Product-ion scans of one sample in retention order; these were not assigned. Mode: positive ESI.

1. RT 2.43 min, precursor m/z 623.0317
[287.936,48]
[289.932,70]
[329.949,44]
[331.944,125]
[351.951,88]
[353.948,50]
[393.964,228]
[413.971,140]
[415.966,134]
[455.983,191]
[457.979,59]
[475.989,216]
[477.985,369]
[478.983,44]
[540.004,939]
[541.006,107]
[558.016,312]
[623.032,1000]

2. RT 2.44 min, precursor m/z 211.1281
[70.036,914]
[72.015,105]
[86.070,163]
[92.994,145]
[98.034,612]
[112.005,109]
[114.067,352]
[123.000,289]
[130.979,100]
[135.002,187]
[138.106,745]
[139.110,157]
[148.992,165]
[154.054,1000]
[155.135,198]
[183.131,379]
[186.036,102]
[211.128,832]

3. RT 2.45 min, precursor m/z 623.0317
[289.933,62]
[329.949,40]
[331.945,114]
[351.952,78]
[353.948,46]
[373.956,40]
[393.964,220]
[413.971,146]
[415.967,129]
[455.983,177]
[457.979,60]
[475.990,208]
[477.986,344]
[478.984,39]
[540.004,905]
[541.007,101]
[558.016,282]
[623.032,1000]

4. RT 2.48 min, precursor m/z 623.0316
[287.936,46]
[289.932,70]
[329.949,46]
[331.945,125]
[351.952,89]
[353.947,54]
[393.964,219]
[413.971,139]
[415.966,133]
[455.983,189]
[457.978,61]
[475.991,216]
[477.986,367]
[478.985,45]
[540.004,910]
[541.006,97]
[558.016,311]
[623.031,1000]

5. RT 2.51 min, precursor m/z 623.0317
[289.931,60]
[331.945,113]
[351.952,81]
[353.948,46]
[373.956,46]
[393.964,210]
[395.960,41]
[413.971,131]
[415.967,126]
[455.983,177]
[457.978,53]
[475.989,223]
[477.985,336]
[478.985,42]
[540.003,915]
[541.006,109]
[558.015,297]
[623.031,1000]

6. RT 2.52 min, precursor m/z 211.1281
[70.036,591]
[72.015,104]
[92.994,201]
[98.033,486]
[112.967,112]
[114.068,325]
[123.000,247]
[127.063,136]
[135.001,171]
[138.106,944]
[139.106,133]
[153.044,150]
[154.054,1000]
[155.061,190]
[155.134,233]
[183.130,387]
[186.036,174]
[211.127,758]

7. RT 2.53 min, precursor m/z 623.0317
[269.925,42]
[289.931,64]
[331.944,118]
[351.951,83]
[353.948,47]
[393.964,216]
[395.960,43]
[413.971,146]
[415.966,131]
[455.983,196]
[457.978,54]
[475.990,214]
[477.985,360]
[478.984,49]
[540.004,885]
[541.006,101]
[558.015,301]
[623.031,1000]

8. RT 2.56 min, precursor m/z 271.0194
[65.009,55]
[92.023,500]
[108.020,1000]
[109.023,69]
[110.036,103]
[116.004,133]
[155.991,603]
[156.994,41]

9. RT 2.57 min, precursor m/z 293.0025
[92.023,320]
[108.019,707]
[116.004,151]
[130.979,642]
[148.991,625]
[155.991,972]
[167.004,448]
[168.061,224]
[171.968,155]
[189.978,214]
[200.055,158]
[207.049,308]
[210.005,596]
[236.056,1000]
[264.019,194]
[268.047,629]
[268.081,161]
[271.019,590]

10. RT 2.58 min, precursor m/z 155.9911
[65.009,299]
[70.036,91]
[72.908,290]
[80.021,176]
[83.987,144]
[90.921,172]
[92.023,303]
[92.994,1000]
[98.950,207]
[98.994,112]
[108.020,336]
[108.935,82]
[112.966,107]
[121.009,126]
[130.041,272]
[130.978,91]
[134.975,175]
[150.948,84]

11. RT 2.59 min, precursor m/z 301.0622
[108.020,83]
[118.978,64]
[130.980,53]
[134.974,63]
[145.040,163]
[148.995,89]
[150.947,148]
[155.991,181]
[164.964,180]
[180.022,58]
[207.998,66]
[213.100,55]
[214.103,57]
[226.012,63]
[271.020,74]
[279.081,55]
[289.998,79]
[301.064,1000]

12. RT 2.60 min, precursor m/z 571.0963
[279.078,62]
[293.003,155]
[301.062,1000]
[302.064,148]
[303.060,48]

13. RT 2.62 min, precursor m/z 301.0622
[92.023,62]
[93.032,68]
[108.019,100]
[145.040,228]
[148.992,63]
[150.949,58]
[161.038,53]
[164.966,150]
[186.012,48]
[198.036,54]
[199.042,59]
[204.024,73]
[213.099,77]
[215.112,51]
[223.030,69]
[226.010,109]
[249.994,70]
[301.063,1000]

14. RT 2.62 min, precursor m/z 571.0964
[204.027,55]
[279.079,143]
[293.003,146]
[301.062,1000]
[302.065,148]
[303.059,50]
[363.003,83]

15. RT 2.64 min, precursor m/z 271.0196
[65.009,56]
[92.023,521]
[108.020,1000]
[109.023,68]
[110.035,113]
[116.004,116]
[155.991,587]
[156.994,41]

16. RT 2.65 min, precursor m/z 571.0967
[279.078,161]
[293.002,145]
[296.080,43]
[301.062,1000]
[302.065,150]
[303.060,55]
[344.991,44]
[363.002,75]
[371.063,42]

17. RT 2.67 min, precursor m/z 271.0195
[65.010,53]
[92.023,478]
[108.020,1000]
[109.022,98]
[110.036,90]
[116.003,169]
[155.991,616]
[211.127,45]

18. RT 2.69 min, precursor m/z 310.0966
[182.041,116]
[210.038,270]
[210.076,225]
[211.045,51]
[238.073,1000]
[239.076,190]
[282.065,488]
[283.069,48]
[310.097,377]

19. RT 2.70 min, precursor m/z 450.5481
[101.046,84]
[112.967,81]
[129.080,80]
[130.978,505]
[148.991,1000]
[164.964,84]
[167.003,660]
[171.044,192]
[185.013,81]
[187.010,597]
[193.018,95]
[205.021,896]
[206.028,106]
[223.034,981]
[241.044,101]
[301.063,333]
[302.068,168]
[386.015,99]

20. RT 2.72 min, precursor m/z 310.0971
[182.042,90]
[210.039,302]
[210.074,220]
[211.044,61]
[238.072,1000]
[239.077,109]
[282.064,519]
[283.068,96]
[310.097,461]

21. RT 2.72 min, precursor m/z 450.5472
[98.949,102]
[110.050,89]
[112.966,85]
[130.979,398]
[148.991,736]
[167.003,772]
[171.043,293]
[177.975,123]
[185.015,86]
[187.011,351]
[189.016,96]
[191.007,114]
[205.023,938]
[206.025,119]
[207.025,104]
[209.019,99]
[223.033,1000]
[301.059,179]

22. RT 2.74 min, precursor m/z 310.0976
[182.041,103]
[210.039,328]
[210.075,216]
[211.042,43]
[238.072,1000]
[239.076,164]
[282.064,535]
[283.068,107]
[310.097,395]

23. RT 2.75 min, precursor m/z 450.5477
[98.951,109]
[100.966,89]
[112.968,70]
[118.980,83]
[130.980,738]
[148.992,815]
[167.005,790]
[168.008,80]
[171.042,147]
[185.017,88]
[187.010,490]
[205.022,1000]
[211.131,141]
[223.033,688]
[224.035,116]
[301.060,152]
[377.010,164]

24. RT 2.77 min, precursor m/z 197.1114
[70.036,376]
[72.052,145]
[98.034,376]
[98.950,640]
[100.049,94]
[116.962,240]
[124.089,466]
[124.995,216]
[132.936,249]
[134.974,305]
[141.117,182]
[150.949,479]
[152.987,213]
[153.046,225]
[154.053,1000]
[168.964,97]
[169.114,216]
[197.112,379]

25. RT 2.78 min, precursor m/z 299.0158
[92.023,122]
[93.007,326]
[108.019,492]
[114.995,106]
[116.004,335]
[120.021,1000]
[121.023,73]
[136.017,489]
[138.033,188]
[148.030,376]
[164.964,174]
[177.974,126]
[183.988,617]
[184.991,80]
[210.076,95]
[238.072,332]
[270.102,90]
[297.083,189]

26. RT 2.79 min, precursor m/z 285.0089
[92.023,400]
[108.020,1000]
[109.024,67]
[110.036,102]
[129.994,89]
[130.980,67]
[148.992,98]
[155.991,743]
[156.993,76]
[167.003,75]
[209.017,46]

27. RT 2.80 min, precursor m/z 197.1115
[70.036,332]
[72.052,122]
[92.993,118]
[98.034,306]
[98.950,450]
[116.962,349]
[124.089,451]
[124.996,224]
[132.937,214]
[134.975,215]
[141.116,158]
[150.949,393]
[152.987,146]
[153.045,199]
[154.053,1000]
[169.114,397]
[173.964,103]
[197.111,317]

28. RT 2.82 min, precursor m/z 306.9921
[108.019,88]
[130.981,43]
[148.993,68]
[155.993,76]
[167.004,67]
[182.042,237]
[210.038,254]
[210.075,231]
[238.072,1000]
[282.065,527]

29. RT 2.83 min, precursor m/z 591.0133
[155.991,201]
[285.009,118]
[287.006,44]
[306.992,1000]
[307.994,113]
[308.989,314]
[325.004,77]
[358.981,61]
[376.993,153]
[378.989,68]

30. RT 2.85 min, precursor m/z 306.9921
[108.019,58]
[130.979,50]
[148.990,72]
[155.992,116]
[182.042,172]
[210.039,281]
[210.075,207]
[217.003,42]
[238.072,1000]
[282.064,506]
[306.991,75]

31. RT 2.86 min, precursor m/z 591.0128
[155.991,207]
[285.009,126]
[287.006,48]
[306.992,1000]
[307.995,103]
[308.990,306]
[325.004,85]
[358.982,63]
[376.992,146]
[378.989,60]

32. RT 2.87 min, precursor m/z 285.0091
[65.009,47]
[92.023,516]
[108.020,1000]
[109.023,66]
[110.035,107]
[129.994,91]
[155.991,597]
[156.994,41]

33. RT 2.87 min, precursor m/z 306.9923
[108.020,50]
[116.963,43]
[130.980,43]
[148.990,52]
[155.989,57]
[182.042,102]
[185.016,51]
[210.039,323]
[210.075,246]
[238.072,1000]
[282.065,442]

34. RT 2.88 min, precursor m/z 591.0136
[155.992,153]
[285.007,114]
[287.006,49]
[306.992,1000]
[307.993,126]
[308.988,242]
[325.006,76]
[358.981,90]
[360.977,46]
[376.992,196]
[378.990,81]

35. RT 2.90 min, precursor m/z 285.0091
[65.010,53]
[92.023,485]
[108.020,1000]
[109.023,62]
[110.036,93]
[129.994,88]
[130.979,60]
[148.991,59]
[155.991,591]
[167.003,41]

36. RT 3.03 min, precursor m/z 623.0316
[269.924,41]
[287.936,43]
[289.932,63]
[329.948,43]
[331.944,111]
[351.951,85]
[353.948,47]
[393.964,227]
[413.971,141]
[415.966,120]
[455.983,194]
[457.979,64]
[475.989,226]
[477.986,349]
[540.004,911]
[541.007,106]
[558.015,311]
[623.032,1000]

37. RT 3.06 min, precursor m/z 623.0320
[287.936,46]
[289.932,65]
[331.945,115]
[333.941,47]
[351.952,91]
[353.946,48]
[373.958,44]
[393.964,221]
[413.971,140]
[415.967,129]
[455.983,195]
[457.980,58]
[475.989,222]
[477.985,369]
[540.004,897]
[541.006,110]
[558.015,296]
[623.031,1000]

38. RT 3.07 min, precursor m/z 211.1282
[70.036,460]
[86.069,157]
[92.994,105]
[98.034,526]
[114.067,313]
[123.000,252]
[130.979,81]
[135.002,138]
[138.106,670]
[148.991,100]
[153.045,158]
[154.053,1000]
[155.057,84]
[155.133,178]
[167.001,80]
[183.131,309]
[194.101,87]
[211.127,642]

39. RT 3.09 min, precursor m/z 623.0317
[269.925,40]
[287.936,38]
[289.932,69]
[331.945,109]
[351.951,90]
[353.948,43]
[373.957,45]
[393.964,208]
[413.971,137]
[415.967,128]
[455.983,183]
[457.978,61]
[475.990,200]
[477.985,355]
[540.004,885]
[541.006,107]
[558.015,303]
[623.032,1000]

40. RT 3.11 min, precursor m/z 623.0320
[269.925,43]
[287.936,41]
[289.932,67]
[331.945,107]
[351.952,82]
[353.948,42]
[393.964,213]
[413.971,133]
[415.967,133]
[455.983,174]
[457.979,58]
[475.990,213]
[477.986,365]
[478.983,42]
[540.004,910]
[541.006,104]
[558.014,288]
[623.031,1000]

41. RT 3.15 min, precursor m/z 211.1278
[70.036,826]
[71.040,155]
[86.069,318]
[92.995,247]
[98.034,881]
[112.004,162]
[114.067,560]
[123.001,243]
[130.978,141]
[138.106,860]
[139.110,155]
[148.992,135]
[153.045,206]
[154.053,1000]
[155.056,176]
[167.005,166]
[183.130,370]
[211.129,956]

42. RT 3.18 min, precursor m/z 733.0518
[130.979,231]
[148.991,346]
[167.003,338]
[377.009,443]
[386.017,163]
[397.019,49]
[602.021,96]
[622.029,1000]
[623.025,139]
[641.002,47]
[644.011,405]

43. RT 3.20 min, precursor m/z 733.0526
[130.979,366]
[148.991,413]
[167.004,398]
[185.015,54]
[377.008,492]
[386.014,295]
[602.022,137]
[622.028,1000]
[623.032,210]
[644.011,429]
[645.020,41]

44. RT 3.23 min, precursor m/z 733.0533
[115.012,49]
[130.979,327]
[148.991,349]
[167.004,449]
[185.013,50]
[376.680,41]
[377.009,519]
[386.014,256]
[397.020,70]
[602.027,83]
[622.029,1000]
[623.030,163]
[640.999,68]
[644.010,398]
[645.019,42]
[697.998,52]

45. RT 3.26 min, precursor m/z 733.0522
[115.013,55]
[130.979,284]
[148.991,350]
[167.004,363]
[185.015,44]
[223.035,45]
[377.009,517]
[386.014,235]
[397.023,44]
[602.017,105]
[622.028,1000]
[623.032,131]
[644.011,381]
[645.017,61]

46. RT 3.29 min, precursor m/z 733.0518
[130.979,243]
[148.991,395]
[167.003,300]
[223.036,42]
[377.009,485]
[386.015,183]
[397.025,44]
[602.024,105]
[622.029,1000]
[623.033,125]
[641.004,60]
[644.012,489]
[645.014,76]
[698.002,58]

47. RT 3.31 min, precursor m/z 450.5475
[70.035,94]
[98.951,195]
[130.980,927]
[148.991,1000]
[150.985,125]
[167.005,671]
[187.011,500]
[188.017,154]
[205.022,812]
[223.034,990]
[285.004,91]
[377.011,219]

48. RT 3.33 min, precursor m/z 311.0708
[92.023,125]
[108.020,373]
[127.027,45]
[154.040,115]
[155.048,76]
[155.991,415]
[156.056,1000]
[157.059,76]
[173.040,97]
[218.007,92]
[230.065,53]
[245.089,142]
[311.070,165]

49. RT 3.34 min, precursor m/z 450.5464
[129.081,100]
[130.981,376]
[140.048,512]
[148.992,596]
[155.990,120]
[156.056,115]
[167.003,621]
[187.010,376]
[187.053,163]
[205.022,786]
[223.033,1000]
[224.043,104]
[231.112,129]
[241.043,128]
[311.071,167]
[367.025,103]
[378.452,99]
[385.039,353]

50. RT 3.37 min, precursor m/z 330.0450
[92.023,95]
[108.020,390]
[127.026,199]
[154.042,117]
[155.048,68]
[155.991,485]
[156.057,1000]
[177.032,94]
[202.016,118]
[211.030,78]
[214.068,77]
[218.007,96]
[230.066,84]
[239.988,122]
[245.090,221]
[306.055,77]
[311.071,731]
[324.060,81]

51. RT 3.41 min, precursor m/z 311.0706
[92.023,164]
[108.020,465]
[127.028,49]
[141.031,45]
[154.041,128]
[155.047,68]
[155.991,333]
[156.056,1000]
[157.060,66]
[173.039,114]
[218.007,73]
[230.064,59]
[245.089,97]
[311.070,108]

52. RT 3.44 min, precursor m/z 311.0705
[92.023,207]
[108.020,448]
[110.035,46]
[154.041,156]
[155.049,90]
[155.991,358]
[156.056,1000]
[157.059,92]
[173.040,148]
[218.007,56]
[230.065,46]
[245.089,99]
[311.070,95]

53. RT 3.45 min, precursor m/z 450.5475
[110.047,125]
[112.968,149]
[125.037,104]
[129.079,112]
[130.979,1000]
[148.992,662]
[167.004,935]
[177.974,99]
[187.010,531]
[189.021,135]
[205.021,892]
[206.022,94]
[207.032,100]
[209.017,120]
[223.033,720]
[283.014,111]
[312.140,123]

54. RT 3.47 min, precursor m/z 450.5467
[120.057,115]
[129.078,113]
[130.978,696]
[136.990,165]
[148.991,911]
[150.987,115]
[167.005,966]
[169.003,115]
[187.012,619]
[205.022,985]
[223.032,1000]
[224.038,177]
[241.046,131]
[393.956,134]
[405.024,282]

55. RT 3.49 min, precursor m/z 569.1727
[70.036,98]
[86.070,115]
[120.058,79]
[124.063,124]
[129.081,131]
[148.990,120]
[167.002,106]
[204.025,146]
[213.096,124]
[279.080,190]
[291.081,1000]
[292.082,191]
[293.079,109]
[318.161,153]
[334.155,81]
[382.129,201]
[398.120,902]
[399.123,185]

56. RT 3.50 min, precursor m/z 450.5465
[112.969,156]
[120.057,153]
[129.080,89]
[130.979,812]
[137.040,84]
[148.991,689]
[167.003,665]
[187.009,397]
[205.021,1000]
[223.031,697]
[224.039,124]
[227.028,80]
[241.001,96]
[241.041,92]
[331.947,78]
[359.131,77]

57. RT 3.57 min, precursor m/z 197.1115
[70.036,453]
[98.034,572]
[98.950,601]
[106.983,98]
[112.004,94]
[116.961,320]
[124.089,411]
[124.997,160]
[130.979,96]
[132.936,233]
[134.975,326]
[141.117,149]
[150.948,379]
[153.045,287]
[154.053,1000]
[155.059,96]
[169.115,310]
[197.111,407]

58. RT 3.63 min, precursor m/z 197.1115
[70.036,417]
[92.995,151]
[98.034,492]
[98.950,533]
[100.051,199]
[116.961,398]
[124.089,360]
[132.936,226]
[134.976,204]
[137.049,128]
[141.116,138]
[150.948,264]
[152.987,163]
[153.046,179]
[154.053,1000]
[155.056,160]
[169.113,267]
[197.111,284]

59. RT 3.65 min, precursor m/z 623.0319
[289.932,56]
[291.928,44]
[329.948,48]
[331.945,105]
[351.952,93]
[373.957,45]
[393.965,230]
[413.971,137]
[415.967,135]
[455.983,197]
[457.979,66]
[475.990,230]
[477.986,360]
[478.983,46]
[540.004,925]
[541.006,120]
[558.015,290]
[623.031,1000]

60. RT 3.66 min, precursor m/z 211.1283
[70.036,805]
[72.016,176]
[86.069,281]
[92.993,217]
[98.034,774]
[114.067,390]
[137.050,114]
[138.106,834]
[139.112,138]
[148.991,136]
[153.046,229]
[154.053,1000]
[155.059,137]
[155.135,136]
[167.004,104]
[183.132,365]
[184.136,112]
[211.129,819]

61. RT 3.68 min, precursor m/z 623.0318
[287.936,41]
[289.932,58]
[329.949,39]
[331.944,107]
[351.952,79]
[353.948,41]
[393.964,207]
[413.971,130]
[415.966,114]
[455.983,177]
[457.978,56]
[475.989,204]
[477.985,343]
[478.983,39]
[540.003,872]
[541.006,102]
[558.015,294]
[623.032,1000]

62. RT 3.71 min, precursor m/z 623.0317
[269.925,43]
[289.932,72]
[290.916,43]
[331.943,112]
[351.951,95]
[353.948,46]
[373.958,45]
[393.964,203]
[413.971,135]
[415.966,126]
[455.982,178]
[457.978,62]
[475.990,213]
[477.985,355]
[540.004,908]
[541.006,110]
[558.015,310]
[623.031,1000]

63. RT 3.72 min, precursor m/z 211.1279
[70.036,752]
[72.015,134]
[86.069,263]
[92.994,302]
[98.034,544]
[110.036,104]
[112.003,127]
[114.068,438]
[137.050,129]
[138.106,766]
[139.109,111]
[153.046,157]
[154.054,1000]
[155.059,108]
[155.135,210]
[183.130,279]
[194.100,101]
[211.127,885]

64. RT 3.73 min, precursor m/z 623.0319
[269.925,42]
[287.936,42]
[289.932,70]
[331.945,124]
[351.951,79]
[353.947,53]
[393.964,220]
[413.971,137]
[415.967,122]
[455.983,183]
[457.979,60]
[475.989,212]
[477.985,363]
[478.982,44]
[540.004,898]
[541.006,103]
[558.015,274]
[623.031,1000]

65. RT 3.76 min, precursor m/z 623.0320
[287.936,38]
[289.932,58]
[331.945,104]
[351.951,73]
[353.947,40]
[373.958,40]
[393.964,186]
[413.970,122]
[415.967,115]
[455.983,165]
[457.980,51]
[475.990,194]
[477.986,328]
[478.984,39]
[540.004,859]
[541.006,92]
[558.015,282]
[623.031,1000]

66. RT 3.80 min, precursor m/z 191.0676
[98.949,33]
[115.031,37]
[148.991,24]
[165.050,321]
[166.054,54]
[178.059,95]
[189.053,597]
[191.068,1000]

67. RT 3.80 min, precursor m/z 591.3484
[233.118,173]
[278.178,1000]
[279.181,211]

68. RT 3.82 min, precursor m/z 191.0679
[91.028,26]
[98.950,88]
[115.031,42]
[116.962,32]
[134.974,24]
[148.991,36]
[152.040,31]
[165.049,300]
[166.053,39]
[167.002,39]
[178.059,60]
[189.052,596]
[191.068,1000]

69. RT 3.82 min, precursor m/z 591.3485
[233.118,143]
[278.178,1000]
[279.181,198]

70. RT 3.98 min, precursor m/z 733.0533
[86.069,55]
[129.079,44]
[130.979,298]
[148.991,352]
[149.995,43]
[167.002,333]
[169.000,71]
[185.017,95]
[197.114,48]
[377.009,344]
[386.014,273]
[397.018,72]
[602.019,60]
[622.030,1000]
[623.030,116]
[641.009,47]
[644.009,523]
[645.016,58]

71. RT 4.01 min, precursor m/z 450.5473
[118.975,94]
[130.979,347]
[148.991,520]
[150.984,116]
[167.006,283]
[185.018,111]
[187.010,371]
[205.022,928]
[223.034,1000]
[273.027,80]
[297.030,99]

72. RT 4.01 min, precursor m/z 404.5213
[109.038,82]
[116.940,137]
[130.980,173]
[146.952,104]
[148.988,168]
[157.998,90]
[164.965,1000]
[167.003,308]
[182.976,90]
[187.982,86]
[191.008,100]
[197.109,127]
[211.128,281]
[317.136,121]
[329.148,135]

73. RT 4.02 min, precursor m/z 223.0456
[73.019,109]
[91.029,51]
[130.980,92]
[148.991,101]
[151.005,101]
[164.967,55]
[169.016,135]
[171.002,57]
[190.984,508]
[191.984,106]
[194.978,66]
[196.958,105]
[207.015,494]
[208.017,141]
[208.995,1000]
[209.995,184]
[210.993,46]
[214.970,94]

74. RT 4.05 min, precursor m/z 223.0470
[73.018,45]
[91.031,63]
[148.991,90]
[167.003,81]
[169.016,249]
[170.995,58]
[190.984,479]
[191.984,91]
[192.982,76]
[196.957,85]
[207.017,355]
[208.015,68]
[208.996,1000]
[209.996,166]
[210.993,122]
[214.969,76]

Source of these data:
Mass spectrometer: impact HD
Preparation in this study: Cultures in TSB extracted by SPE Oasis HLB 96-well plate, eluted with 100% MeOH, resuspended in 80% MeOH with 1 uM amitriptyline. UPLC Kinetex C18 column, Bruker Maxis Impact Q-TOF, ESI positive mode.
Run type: pooled QC
Project: Human Skin Microbiome Isolates
